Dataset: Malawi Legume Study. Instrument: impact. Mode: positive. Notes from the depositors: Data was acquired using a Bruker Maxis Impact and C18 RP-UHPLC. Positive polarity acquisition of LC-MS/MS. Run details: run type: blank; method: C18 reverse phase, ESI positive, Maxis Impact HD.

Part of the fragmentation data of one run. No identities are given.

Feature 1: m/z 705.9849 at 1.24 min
368.080[83], 407.058[72], 460.973[88], 472.982[68], 517.858[72], 602.028[248], 602.087[70], 603.026[77], 622.007[125], 640.974[79], 643.935[204], 644.006[999], 645.013[136], 705.978[419]

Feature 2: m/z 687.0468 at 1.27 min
131.004[290], 167.029[226], 265.026[242], 355.092[242], 361.026[234], 382.425[234], 515.861[234], 527.509[258], 540.007[250], 602.023[354], 622.019[999], 623.025[266], 650.003[306], 685.004[258]

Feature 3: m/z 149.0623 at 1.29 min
105.020[98], 105.036[140], 114.046[89], 127.020[105], 130.083[133], 131.989[133], 132.007[82], 133.009[70], 149.059[999]

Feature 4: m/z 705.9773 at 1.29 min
163.031[54], 245.943[44], 266.964[41], 310.928[46], 402.367[48], 418.009[51], 455.973[41], 602.018[98], 622.031[100], 644.009[999], 645.002[178], 658.007[48], 685.959[53], 705.979[552]

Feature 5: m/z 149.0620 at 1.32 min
80.993[70], 87.044[104], 105.037[67], 105.067[55], 123.011[101], 130.083[147], 137.040[110], 149.059[999]

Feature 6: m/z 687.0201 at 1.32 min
131.004[300], 290.927[271], 308.994[228], 335.894[243], 368.992[235], 377.021[357], 389.444[228], 526.968[200], 562.010[278], 563.028[214], 602.016[728], 622.028[999], 641.006[663], 677.991[214]

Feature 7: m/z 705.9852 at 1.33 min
263.095[61], 279.103[63], 334.990[70], 397.442[89], 407.048[67], 434.005[65], 546.267[70], 573.983[67], 602.029[103], 603.042[67], 643.853[63], 644.010[999], 645.018[188], 705.980[476]

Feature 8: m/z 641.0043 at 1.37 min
141.023[75], 170.951[69], 183.955[58], 370.931[60], 373.959[73], 490.444[62], 540.022[58], 563.869[60], 582.007[131], 583.418[58], 601.030[73], 602.024[539], 637.973[64], 641.007[999]

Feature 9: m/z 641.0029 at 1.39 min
196.945[122], 310.936[143], 353.103[117], 430.933[109], 439.882[117], 441.840[122], 473.993[135], 479.122[104], 578.971[130], 582.022[269], 602.021[630], 603.020[156], 617.965[139], 641.006[999]

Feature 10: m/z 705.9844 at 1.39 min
205.064[71], 373.052[64], 397.043[74], 398.017[88], 401.939[76], 446.399[78], 475.443[109], 602.028[166], 644.008[999], 644.516[88], 644.995[66], 651.508[76], 685.983[180], 705.980[662]

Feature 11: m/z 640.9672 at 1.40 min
223.991[106], 285.947[166], 331.948[109], 373.968[145], 393.977[152], 436.984[109], 445.953[180], 518.013[148], 540.007[120], 541.928[134], 581.976[109], 582.012[208], 602.021[999], 617.957[109]

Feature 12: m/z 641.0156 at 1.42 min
190.972[189], 204.970[215], 220.028[242], 247.931[242], 248.922[183], 271.940[209], 317.997[183], 344.902[196], 351.988[242], 459.354[202], 544.162[202], 595.649[209], 602.021[999], 603.003[215]

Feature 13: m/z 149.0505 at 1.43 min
80.996[301], 91.059[233], 105.034[999], 130.891[301]

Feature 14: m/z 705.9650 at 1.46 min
242.937[69], 309.956[63], 333.049[79], 386.924[77], 562.016[79], 582.026[79], 601.949[88], 602.024[245], 603.016[79], 622.035[69], 643.941[111], 644.010[999], 644.998[169], 659.004[98]

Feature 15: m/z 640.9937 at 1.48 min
168.004[172], 224.900[166], 246.910[172], 311.945[189], 334.953[166], 373.970[242], 395.941[183], 430.921[177], 479.968[201], 501.993[219], 518.009[307], 540.005[242], 602.027[999], 622.033[177]

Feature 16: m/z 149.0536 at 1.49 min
77.019[608], 78.998[478], 105.035[999], 115.002[673], 130.089[500], 130.958[521], 132.003[565], 146.027[717]

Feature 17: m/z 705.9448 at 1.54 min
349.984[69], 353.933[67], 376.973[76], 400.980[65], 455.989[90], 526.907[90], 582.000[74], 602.021[176], 621.979[78], 622.032[82], 643.918[82], 644.007[999], 645.013[112], 657.979[94]

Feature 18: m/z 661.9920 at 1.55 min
181.899[86], 184.961[75], 267.941[118], 395.965[78], 404.934[88], 440.007[88], 447.910[78], 532.976[134], 594.835[88], 602.029[131], 622.026[999], 640.999[129], 650.012[126], 659.991[300]

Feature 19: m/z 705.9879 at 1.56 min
198.083[49], 293.947[49], 460.872[42], 597.801[48], 602.026[197], 622.033[90], 631.903[55], 643.909[64], 644.007[999], 644.081[88], 645.011[68], 679.244[52], 704.000[49], 705.980[353]

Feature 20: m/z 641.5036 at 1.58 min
246.926[137], 310.961[133], 326.029[146], 393.971[146], 404.343[137], 455.991[208], 459.970[225], 476.991[129], 518.013[183], 538.073[133], 601.962[171], 602.026[999], 623.062[137], 641.511[212]

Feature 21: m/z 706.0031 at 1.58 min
80.948[75], 282.928[57], 394.003[62], 398.030[62], 421.317[64], 459.451[79], 538.022[66], 550.155[71], 602.020[128], 609.023[73], 622.034[62], 644.014[999], 645.012[273], 646.016[132]

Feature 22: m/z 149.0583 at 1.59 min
91.056[48], 105.036[163], 130.088[60], 131.932[36], 133.106[44], 146.044[42], 149.060[999]

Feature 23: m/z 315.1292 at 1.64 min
88.040[54], 104.883[52], 105.034[165], 111.039[48], 149.060[999], 150.065[240], 161.987[48], 172.020[40], 172.988[42], 175.019[44], 222.043[73], 230.907[65], 253.138[100], 265.018[44]

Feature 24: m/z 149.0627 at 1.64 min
80.946[67], 103.993[52], 105.036[331], 132.107[70], 149.059[999]

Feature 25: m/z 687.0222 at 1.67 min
131.001[160], 149.006[217], 376.742[171], 377.012[269], 397.026[217], 413.980[186], 429.859[166], 518.010[186], 538.020[176], 562.013[186], 602.015[217], 602.049[202], 622.031[999], 641.011[466]

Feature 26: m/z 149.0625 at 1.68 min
102.974[66], 105.034[289], 119.017[95], 121.028[76], 130.086[79], 149.060[999]

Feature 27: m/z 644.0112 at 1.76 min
290.078[18], 309.956[14], 331.945[16], 374.032[20], 395.964[16], 455.989[14], 518.010[14], 538.018[14], 602.023[57], 603.029[15], 641.003[157], 641.509[71], 642.020[34], 644.012[999]

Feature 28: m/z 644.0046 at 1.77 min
202.110[17], 246.913[13], 290.948[13], 540.003[18], 588.440[13], 597.956[22], 602.020[65], 602.891[15], 622.011[17], 637.983[15], 639.007[13], 641.008[130], 641.510[23], 644.011[999]

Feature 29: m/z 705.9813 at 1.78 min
84.960[83], 384.949[52], 412.034[60], 515.113[69], 569.497[58], 577.016[85], 581.948[60], 582.002[75], 601.869[54], 602.047[171], 644.008[999], 645.012[121], 647.801[83], 705.986[265]

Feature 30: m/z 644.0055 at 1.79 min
166.817[16], 313.944[17], 393.989[15], 435.980[22], 500.007[18], 518.005[14], 582.021[22], 602.023[78], 603.006[16], 617.976[16], 641.008[243], 641.501[58], 642.029[29], 644.011[999]

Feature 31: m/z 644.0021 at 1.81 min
266.925[134], 322.884[153], 518.005[171], 521.439[129], 528.754[143], 540.008[176], 545.183[129], 562.000[203], 597.136[134], 602.030[999], 603.017[166], 641.009[638], 641.309[129], 641.507[388]

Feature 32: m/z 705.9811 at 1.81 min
149.011[86], 157.057[89], 361.977[73], 373.002[102], 404.929[97], 478.430[130], 559.432[86], 602.021[214], 622.030[146], 643.919[115], 644.010[999], 644.986[112], 685.974[91], 705.986[605]

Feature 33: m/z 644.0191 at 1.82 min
447.926[15], 450.125[11], 537.971[17], 601.958[12], 602.021[57], 603.015[17], 622.029[19], 631.021[11], 637.937[11], 637.974[14], 641.001[153], 641.515[49], 642.014[30], 644.011[999]

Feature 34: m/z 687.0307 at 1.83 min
131.002[697], 269.930[302], 337.203[395], 377.009[449], 377.047[310], 378.453[240], 395.959[349], 477.981[240], 563.002[263], 602.992[248], 622.029[999], 624.038[503], 642.991[256], 650.005[503]

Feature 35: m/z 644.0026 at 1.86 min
280.995[18], 437.026[14], 485.696[14], 501.964[14], 519.001[25], 602.022[105], 603.025[21], 622.032[14], 625.366[14], 641.006[216], 641.513[37], 641.692[14], 642.034[15], 644.011[999]

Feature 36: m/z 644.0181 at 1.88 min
160.980[16], 265.947[11], 371.978[20], 599.953[13], 601.972[14], 602.027[134], 622.033[29], 631.511[12], 637.984[13], 640.925[16], 641.004[170], 641.509[21], 642.001[15], 644.011[999]

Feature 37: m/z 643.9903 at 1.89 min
141.890[72], 185.951[72], 274.943[99], 444.136[62], 455.979[68], 511.981[89], 569.003[66], 582.017[86], 602.027[457], 603.015[101], 609.299[66], 641.005[999], 641.508[194], 642.013[140]

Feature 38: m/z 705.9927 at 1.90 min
206.931[59], 292.917[70], 310.969[63], 444.044[76], 489.988[83], 509.928[59], 602.021[91], 604.363[61], 622.035[119], 641.021[102], 644.008[999], 645.018[193], 685.987[72], 703.975[68]

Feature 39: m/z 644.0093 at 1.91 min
166.038[23], 245.935[21], 270.923[28], 373.971[22], 381.177[37], 457.981[31], 582.011[23], 592.268[22], 602.023[177], 617.979[41], 641.002[269], 641.303[30], 641.504[46], 644.011[999]

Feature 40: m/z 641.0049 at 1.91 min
225.933[209], 245.938[310], 246.981[283], 309.948[364], 371.962[358], 393.971[290], 444.976[209], 455.984[283], 568.791[277], 582.015[236], 602.019[999], 620.659[216], 637.949[216], 640.997[621]

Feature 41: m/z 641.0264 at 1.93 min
245.936[234], 249.105[158], 254.922[153], 269.999[189], 275.916[143], 331.210[148], 331.937[199], 369.044[163], 455.983[168], 476.976[148], 518.000[240], 595.109[163], 602.026[999], 603.017[387]

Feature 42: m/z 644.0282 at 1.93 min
281.952[77], 285.074[70], 327.992[77], 373.973[75], 502.516[77], 517.998[79], 538.010[82], 582.020[274], 602.029[332], 603.029[82], 622.040[75], 640.913[96], 641.002[999], 641.515[349]

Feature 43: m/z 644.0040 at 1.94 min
183.077[13], 212.922[13], 436.009[12], 508.727[20], 542.011[17], 582.017[28], 586.957[15], 602.025[52], 603.023[14], 619.959[23], 622.034[15], 641.008[139], 641.501[45], 644.012[999]

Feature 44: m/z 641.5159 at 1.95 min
168.000[175], 200.077[184], 222.011[166], 338.318[180], 489.846[140], 499.994[145], 521.224[153], 546.780[140], 582.013[206], 598.080[158], 602.025[999], 603.025[202], 613.219[202], 622.026[162]

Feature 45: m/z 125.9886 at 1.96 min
84.961[999], 102.973[241], 108.048[70], 109.029[64], 112.029[90], 125.987[134]

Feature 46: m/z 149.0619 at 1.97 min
105.033[195], 121.955[77], 122.021[46], 126.995[73], 149.059[999]

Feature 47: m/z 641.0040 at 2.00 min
176.911[155], 209.212[160], 372.089[160], 455.986[178], 479.436[141], 521.993[160], 539.992[136], 561.435[155], 565.289[160], 582.020[295], 602.018[999], 617.972[150], 630.995[150], 641.011[657]

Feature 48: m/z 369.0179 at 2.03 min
86.098[591], 120.980[652], 147.118[999], 182.779[571], 204.972[632], 229.921[693], 251.923[591], 265.288[632], 297.118[591], 329.665[795], 338.709[673], 340.225[632], 349.010[612], 360.007[816]

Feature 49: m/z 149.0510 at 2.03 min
89.059[674], 104.009[511], 105.033[999], 106.034[743], 122.020[627], 122.063[604], 132.007[790], 132.107[999]

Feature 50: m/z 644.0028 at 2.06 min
206.969[18], 271.938[21], 375.029[18], 539.996[18], 557.002[14], 562.016[14], 582.011[15], 592.949[17], 602.029[58], 603.014[22], 639.080[15], 641.002[199], 641.506[64], 644.012[999]

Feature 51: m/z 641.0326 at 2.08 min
245.935[182], 261.005[231], 289.916[224], 330.940[210], 373.959[217], 391.985[189], 393.966[237], 462.873[203], 539.994[237], 582.018[272], 583.015[196], 602.023[999], 632.468[237], 637.951[244]

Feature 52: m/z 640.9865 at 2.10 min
145.998[96], 268.987[111], 352.861[131], 371.973[99], 382.167[99], 481.873[99], 538.022[105], 542.002[88], 581.143[93], 602.024[999], 603.026[117], 608.545[93], 617.983[102], 621.907[102]

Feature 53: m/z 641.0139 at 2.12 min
179.003[137], 205.956[137], 243.933[137], 289.840[137], 337.107[230], 360.874[196], 372.930[142], 518.003[181], 521.995[215], 537.529[166], 538.011[240], 562.000[343], 602.016[999], 603.015[157]

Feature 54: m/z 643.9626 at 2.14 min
215.014[150], 371.976[133], 373.969[133], 457.987[146], 475.993[204], 522.017[133], 545.943[137], 602.019[999], 603.027[241], 608.973[166], 622.013[221], 641.006[408], 641.502[541], 642.012[175]

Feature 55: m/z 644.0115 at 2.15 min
309.948[14], 321.222[13], 563.016[13], 584.479[20], 597.942[22], 601.974[15], 602.022[88], 603.245[14], 617.966[15], 641.003[241], 641.498[47], 642.015[43], 642.082[17], 644.013[999]

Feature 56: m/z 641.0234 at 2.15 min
143.087[120], 245.939[162], 268.039[120], 290.931[128], 307.990[135], 351.198[143], 408.178[124], 412.812[128], 415.974[135], 455.989[180], 554.995[135], 582.671[131], 602.022[999], 603.011[120]

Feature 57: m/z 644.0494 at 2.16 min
230.938[62], 285.951[52], 387.889[76], 485.795[58], 498.062[58], 540.023[58], 582.013[54], 597.971[58], 602.017[367], 622.007[56], 637.894[54], 641.005[999], 641.503[252], 642.002[78]

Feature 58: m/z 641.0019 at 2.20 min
202.981[84], 212.918[200], 337.087[97], 345.005[108], 435.303[84], 435.974[122], 518.007[127], 540.006[127], 582.030[122], 599.460[97], 602.023[325], 603.025[162], 639.349[89], 641.002[999]

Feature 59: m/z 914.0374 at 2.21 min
293.013[999], 295.012[81], 310.054[81], 331.850[62], 333.070[64], 353.400[92], 433.901[64], 517.453[77], 600.595[68], 622.037[186], 643.672[66], 659.440[64], 661.540[105], 734.252[66]

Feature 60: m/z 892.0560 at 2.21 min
116.028[23], 156.013[191], 271.031[440], 272.037[66], 273.029[90], 413.988[28], 455.994[27], 477.988[49], 538.018[23], 540.007[111], 551.985[22], 622.030[999], 622.162[22], 623.030[164]

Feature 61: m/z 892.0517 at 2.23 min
156.011[250], 243.939[26], 270.996[35], 271.032[630], 272.030[83], 273.030[53], 331.958[32], 363.013[26], 393.975[26], 477.994[43], 540.013[107], 622.030[999], 623.030[190], 758.982[24]

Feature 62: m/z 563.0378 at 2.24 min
95.087[40], 271.030[55], 293.014[999], 294.018[122], 295.013[120], 311.023[118], 312.034[51], 345.000[85], 363.008[101], 425.022[43], 448.473[34], 472.927[51], 489.045[37], 500.914[41]

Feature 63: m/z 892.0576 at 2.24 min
156.013[251], 157.015[53], 270.965[28], 271.031[430], 273.026[83], 292.928[26], 345.004[26], 393.972[39], 416.980[31], 455.984[35], 477.991[31], 540.012[116], 622.029[999], 623.031[195]

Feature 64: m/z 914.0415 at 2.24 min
82.946[95], 293.013[999], 294.010[208], 311.022[168], 363.013[124], 511.338[77], 513.939[84], 602.264[80], 643.993[166], 645.014[84], 658.386[97], 661.130[89], 679.969[102], 821.703[86]

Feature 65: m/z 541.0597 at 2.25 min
92.046[70], 156.012[945], 222.959[77], 270.981[147], 271.030[999], 272.024[154], 273.025[187], 326.151[77], 363.012[173], 399.074[86], 462.195[82], 469.954[77], 475.016[79], 517.962[72]

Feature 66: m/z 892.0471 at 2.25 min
76.989[24], 156.012[77], 186.963[23], 270.985[23], 271.032[576], 272.032[47], 331.953[27], 413.979[22], 455.980[22], 477.992[33], 540.006[65], 622.028[999], 623.024[127], 624.033[25]

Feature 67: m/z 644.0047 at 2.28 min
245.935[38], 249.911[30], 250.942[31], 353.959[29], 393.971[37], 450.973[36], 455.995[32], 518.011[44], 521.953[45], 562.016[28], 602.028[104], 640.945[30], 641.002[131], 644.012[999]

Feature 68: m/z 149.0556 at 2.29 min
104.952[821], 104.971[785], 105.032[999], 121.963[678], 125.000[571], 132.006[892]

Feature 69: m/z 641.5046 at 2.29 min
184.966[254], 247.932[429], 310.963[289], 331.265[333], 413.485[280], 415.987[298], 469.534[298], 499.979[263], 542.000[280], 551.118[307], 558.717[298], 582.020[280], 602.018[999], 603.019[368]

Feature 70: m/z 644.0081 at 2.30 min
327.004[26], 352.935[26], 373.962[29], 393.971[53], 502.657[31], 503.985[27], 561.615[27], 600.491[27], 602.021[169], 620.282[32], 637.960[27], 641.010[239], 641.514[83], 644.010[999]

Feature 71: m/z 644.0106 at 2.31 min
120.012[22], 207.982[23], 244.917[24], 374.978[33], 385.117[26], 405.384[23], 556.974[26], 602.019[146], 603.031[29], 622.025[44], 641.000[158], 641.426[26], 641.505[67], 644.011[999]

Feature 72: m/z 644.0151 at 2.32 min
290.961[25], 393.963[37], 445.134[25], 476.056[25], 515.187[24], 517.996[40], 538.007[28], 542.006[27], 602.016[139], 603.028[35], 641.003[263], 641.512[69], 642.003[84], 644.010[999]

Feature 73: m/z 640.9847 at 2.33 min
164.963[193], 205.040[193], 206.967[462], 247.929[241], 291.944[283], 353.330[207], 413.965[179], 414.808[207], 516.491[227], 517.997[262], 587.424[186], 602.027[999], 603.032[269], 637.366[241]

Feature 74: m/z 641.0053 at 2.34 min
167.023[156], 220.970[111], 331.964[115], 397.762[119], 413.966[115], 580.067[151], 582.011[221], 602.022[999], 603.035[205], 615.960[119], 617.180[123], 632.006[139], 634.290[123], 641.004[712]

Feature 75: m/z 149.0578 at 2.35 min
88.953[33], 91.055[39], 104.017[63], 105.035[247], 117.012[55], 117.151[57], 130.054[57], 130.089[33], 135.027[59], 149.059[999]

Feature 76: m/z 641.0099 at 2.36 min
107.037[108], 245.934[98], 249.039[101], 255.975[101], 365.137[145], 501.995[98], 519.941[101], 540.986[141], 598.099[104], 602.018[770], 602.965[98], 622.027[98], 638.050[172], 641.003[999]

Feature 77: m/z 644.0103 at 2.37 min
202.993[28], 289.945[33], 455.985[41], 479.970[33], 492.582[35], 582.010[37], 582.045[29], 602.023[237], 602.982[31], 603.035[36], 637.984[39], 641.006[228], 641.511[144], 644.012[999]

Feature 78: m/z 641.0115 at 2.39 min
331.210[114], 349.008[88], 375.011[69], 410.159[69], 435.978[83], 501.997[76], 518.009[137], 532.852[118], 539.980[90], 545.829[78], 582.016[125], 602.023[611], 603.030[107], 641.006[999]

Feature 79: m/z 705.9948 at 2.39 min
84.913[73], 186.967[80], 217.954[73], 309.702[85], 388.062[123], 391.218[70], 395.013[85], 543.659[70], 600.980[80], 602.044[73], 622.023[221], 623.044[98], 643.934[80], 644.007[999]

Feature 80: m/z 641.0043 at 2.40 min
205.963[181], 221.939[171], 266.915[152], 269.995[152], 337.020[157], 337.215[166], 455.988[166], 518.006[195], 582.008[285], 595.020[152], 602.023[985], 617.960[205], 623.121[147], 641.000[999]

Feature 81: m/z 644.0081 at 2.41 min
204.971[33], 270.988[52], 272.956[35], 287.951[33], 309.950[29], 388.945[32], 455.988[35], 518.004[33], 518.996[31], 602.022[76], 603.015[31], 641.000[137], 641.504[50], 644.011[999]

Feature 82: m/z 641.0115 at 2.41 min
271.906[73], 393.974[89], 460.983[86], 493.107[84], 518.009[102], 521.560[75], 540.017[73], 542.007[115], 563.471[73], 583.001[80], 602.021[410], 617.972[89], 622.033[104], 641.004[999]

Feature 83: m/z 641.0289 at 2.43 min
178.997[75], 226.955[83], 271.084[77], 307.952[93], 317.068[85], 396.971[101], 488.492[128], 521.984[101], 534.775[101], 556.479[77], 558.885[107], 602.026[999], 623.011[88], 638.824[93]

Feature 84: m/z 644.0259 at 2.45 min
150.942[104], 292.915[163], 298.726[114], 396.862[107], 409.436[125], 492.371[114], 521.987[111], 526.382[135], 540.004[142], 582.023[149], 602.018[526], 603.031[183], 640.999[999], 641.485[169]

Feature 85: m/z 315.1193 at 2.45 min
105.038[116], 112.992[37], 129.055[32], 140.093[35], 149.033[37], 149.060[999], 150.060[162], 192.917[35], 245.056[35], 262.955[31], 275.087[36], 277.182[34], 303.111[30], 313.168[73]

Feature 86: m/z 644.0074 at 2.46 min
254.932[29], 291.308[27], 307.011[25], 364.985[28], 537.991[27], 573.023[27], 582.013[27], 602.020[139], 603.022[29], 622.038[29], 641.002[192], 641.512[74], 641.991[38], 644.012[999]

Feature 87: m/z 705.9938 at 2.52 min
244.971[83], 247.987[80], 272.959[93], 344.950[83], 366.001[77], 533.473[83], 582.005[77], 602.000[163], 622.037[214], 624.307[83], 641.009[132], 644.009[999], 645.019[111], 685.161[77]

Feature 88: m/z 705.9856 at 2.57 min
327.066[84], 342.984[92], 365.988[113], 366.099[92], 373.962[98], 447.107[75], 568.599[98], 596.100[92], 602.018[150], 622.026[159], 644.010[999], 645.012[121], 646.071[81], 705.991[303]

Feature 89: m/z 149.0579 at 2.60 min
97.966[56], 105.034[52], 106.027[56], 106.072[48], 106.986[54], 107.050[52], 114.028[70], 116.970[72], 122.019[50], 124.993[52], 127.041[48], 128.019[32], 132.001[58], 149.061[999]

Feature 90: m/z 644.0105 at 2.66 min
444.971[37], 476.976[39], 541.493[33], 544.252[35], 562.006[44], 582.003[69], 601.873[38], 602.030[214], 603.026[33], 641.004[282], 641.080[40], 641.339[40], 641.519[48], 644.010[999]

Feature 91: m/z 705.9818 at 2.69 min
83.023[77], 83.062[74], 112.995[74], 158.969[77], 311.986[72], 353.979[77], 505.692[72], 557.182[82], 601.945[82], 602.013[123], 614.080[69], 644.009[999], 645.021[116], 705.979[313]
